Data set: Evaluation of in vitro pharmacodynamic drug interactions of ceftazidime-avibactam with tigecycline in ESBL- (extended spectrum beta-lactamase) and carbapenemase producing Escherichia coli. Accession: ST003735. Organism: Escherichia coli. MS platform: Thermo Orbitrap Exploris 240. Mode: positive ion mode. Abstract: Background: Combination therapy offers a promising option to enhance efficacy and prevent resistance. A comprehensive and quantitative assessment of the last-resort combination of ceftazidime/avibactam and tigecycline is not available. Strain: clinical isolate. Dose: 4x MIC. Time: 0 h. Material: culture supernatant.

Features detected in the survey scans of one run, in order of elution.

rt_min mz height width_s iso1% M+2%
9.66 488.2347 1.1e6 7 23 -
9.66 289.1503 7.8e5 14 - -
9.68 355.1973 2.2e6 11 14 -
9.71 72.0806 6.6e6 30 6 -
9.71 416.2137 1.0e6 9 17 -
9.71 656.3237 7.8e5 10 - -
9.71 529.2499 7.5e5 18 - -
9.71 227.1389 7.3e5 26 - -
9.73 76.0391 4.3e6 4 - -
9.73 318.1656 3.1e6 17 15 -
9.73 244.1654 1.8e6 15 - -
9.73 241.1182 1.1e6 7 - -
9.73 384.1763 9.3e5 11 25 -
9.73 501.3138 8.3e5 10 25 -
9.73 575.3026 6.9e5 6 - -
9.74 340.1867 4.2e6 8 16 -
9.76 74.0599 2.7e6 6 - -
9.76 259.1420 9.5e5 7 - -
9.76 430.1929 5.9e5 7 - -
9.77 86.0963 5.5e6 3 - -
9.77 328.1977 2.0e6 7 15 -
9.77 203.1137 1.9e6 6 - -
9.77 331.1722 1.6e6 7 - -
9.77 206.1021 1.4e6 7 - -
9.77 267.1086 1.4e6 9 14 29
9.77 512.2543 9.2e5 16 - -
9.77 301.1504 6.9e5 7 - -
9.79 357.1878 2.3e6 6 18 -
9.79 303.1660 1.8e6 8 20 -
9.79 311.1347 6.6e5 8 - -
9.80 427.1821 1.3e6 6 31 -
9.80 554.3027 1.2e6 7 - -
9.80 536.3183 1.1e6 9 31 -
9.80 269.1507 8.8e5 12 - -
9.80 243.1450 8.3e5 7 - -
9.80 192.0865 7.8e5 19 - -
9.80 275.1235 7.8e5 10 - -
9.80 217.1181 6.4e5 11 - -
9.80 193.6300 6.3e5 6 - -
9.82 120.0654 8.0e6 6 - -
9.82 398.2031 7.0e6 10 20 -
9.82 287.1711 3.9e6 10 13 -
9.82 288.2027 3.8e6 8 12 -
9.82 511.2505 3.7e6 31 - -
9.82 74.0599 2.6e6 8 - -
9.82 298.1870 2.1e6 13 - -
9.82 203.1025 2.1e6 10 - -
9.82 626.3131 1.3e6 11 27 -
9.82 274.1395 9.3e5 10 - -
9.82 386.2528 8.2e5 11 - -
9.84 246.1446 3.2e6 9 12 -
9.84 304.1500 1.6e6 7 16 -
9.84 617.3607 7.9e5 9 - -
9.84 287.1346 6.4e5 10 - -
9.85 598.3187 9.8e5 13 35 -
9.87 90.0548 5.6e6 17 - -
9.87 465.2009 2.1e6 10 - -
9.87 616.2926 1.7e6 8 31 -
9.88 334.1605 4.3e6 9 17 -
9.88 473.1875 6.6e5 14 - -
9.90 120.0655 6.2e6 7 - -
9.90 265.0851 4.1e6 7 13 7
9.90 410.1918 6.9e5 8 18 -
9.90 478.1927 6.0e5 6 - -
9.91 376.1711 3.3e6 8 20 -
9.91 287.1478 1.3e6 8 - -
9.91 274.1758 9.9e5 19 18 -
9.91 370.1582 9.1e5 12 - -
9.91 201.1232 7.3e5 10 - -
9.91 186.6252 7.1e5 10 - -
9.91 274.1870 6.1e5 11 - -
9.93 104.0705 5.3e6 12 - -
9.93 468.2084 1.6e6 9 28 -
9.93 483.2555 1.5e6 13 21 -
9.93 437.2503 9.5e5 11 - -
9.94 118.0861 6.8e6 12 - -
9.94 390.1867 2.7e6 10 17 -
9.96 186.1236 3.2e6 11 - -
9.97 161.0919 3.9e6 5 7 -
9.97 408.1762 1.7e6 9 20 -
9.97 269.1721 9.8e5 5 - -
9.99 269.1104 2.0e6 9 13 -
9.99 291.1423 1.7e6 10 12 -
9.99 269.1510 1.4e6 12 - -
9.99 488.3074 6.6e5 10 32 -
10.00 423.2598 5.4e6 14 23 3
10.00 261.1444 1.1e6 5 - -
10.00 280.0917 7.1e5 6 - -
10.02 170.0922 2.2e6 17 8 -
10.02 284.1714 1.6e6 7 13 13
10.03 148.0603 2.2e6 7 - -
10.03 446.2969 2.1e6 10 - -
10.03 247.1353 1.5e6 6 - -
10.03 247.1193 1.2e6 10 - -
10.03 247.1391 6.7e5 10 - -
10.05 104.0705 4.7e6 13 - -
10.05 72.0794 1.1e6 9 - -
10.05 450.1867 8.0e5 6 - -
10.07 493.2499 4.3e6 6 21 -
10.07 334.1605 3.3e6 8 16 -
